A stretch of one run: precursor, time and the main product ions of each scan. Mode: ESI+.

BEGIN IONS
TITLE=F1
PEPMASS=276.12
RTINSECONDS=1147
202.086 11
216.015 16
216.938 15
230.080 17
232.203 13
234.106 11
248.090 23
257.091 27
258.130 100
259.152 15
END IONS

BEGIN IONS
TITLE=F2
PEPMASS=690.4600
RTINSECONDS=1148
563.306 13
598.453 10
621.823 13
628.497 10
629.311 12
646.440 14
647.175 11
655.213 14
672.165 97
673.137 100
END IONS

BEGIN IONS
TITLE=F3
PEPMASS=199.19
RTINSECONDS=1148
82.953 16
84.016 19
97.041 15
108.067 16
157.002 42
157.948 14
170.977 31
180.920 100
181.884 21
183.981 15
END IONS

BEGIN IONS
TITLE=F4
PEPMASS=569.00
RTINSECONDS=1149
504.971 15
506.204 18
523.213 19
525.442 12
532.132 15
533.355 25
538.175 13
539.273 15
550.214 48
551.082 100
END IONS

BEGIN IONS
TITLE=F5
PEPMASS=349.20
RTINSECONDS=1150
271.193 4
275.158 6
285.174 13
287.247 6
289.026 6
303.126 19
307.236 5
313.106 22
321.307 4
331.099 100
END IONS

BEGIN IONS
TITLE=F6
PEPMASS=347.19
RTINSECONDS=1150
273.170 6
275.281 5
283.171 7
285.186 6
287.065 9
301.256 11
311.124 19
317.126 5
319.250 6
329.134 100
END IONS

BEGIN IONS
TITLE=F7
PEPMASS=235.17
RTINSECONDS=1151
161.109 10
175.085 8
179.068 46
189.069 20
191.140 8
193.028 16
199.171 7
207.153 17
217.006 100
217.995 12
END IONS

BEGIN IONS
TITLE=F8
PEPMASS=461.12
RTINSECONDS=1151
293.045 21
303.073 5
397.161 6
415.141 25
416.265 4
425.143 27
429.240 9
431.212 5
442.313 33
443.082 100
END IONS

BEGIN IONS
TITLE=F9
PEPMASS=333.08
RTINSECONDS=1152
181.075 7
269.316 7
271.170 10
273.187 8
287.074 36
289.088 11
297.225 21
305.060 12
314.216 19
315.149 100
END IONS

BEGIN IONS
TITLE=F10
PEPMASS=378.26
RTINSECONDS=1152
181.041 36
231.140 14
315.234 45
318.325 21
332.216 22
333.133 63
342.222 15
359.070 34
360.146 100
361.017 63
END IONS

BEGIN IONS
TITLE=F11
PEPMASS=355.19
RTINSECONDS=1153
203.176 6
275.078 7
291.258 6
295.209 7
309.101 16
310.172 6
311.120 18
319.216 18
337.046 100
338.079 10
END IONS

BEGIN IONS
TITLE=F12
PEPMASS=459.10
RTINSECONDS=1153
265.115 10
276.940 36
283.163 23
301.195 11
313.100 11
395.182 11
413.040 14
423.094 30
440.154 26
441.118 100
END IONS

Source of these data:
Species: Ircinia campana
Acquired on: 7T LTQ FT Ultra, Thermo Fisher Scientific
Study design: Dissolved organic matter in reef seawater was profiled to test how sponge metabolism changes its composition. Seawater entering (inhalant) and exiting (exhalent) two Caribbean sponge species was compared with off reef seawater.
Material: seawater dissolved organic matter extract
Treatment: inhalant reef water
Method: reverse phase LC, positive ESI, FT-ICR
Setting: near-shore hard bottom reef
Title: MetaboLights MTBLS281 - GNPS Sponge exhalent seawater contains a unique chemical profile of dissolved organic matter
Keywords: Coral reef sea water
Accession: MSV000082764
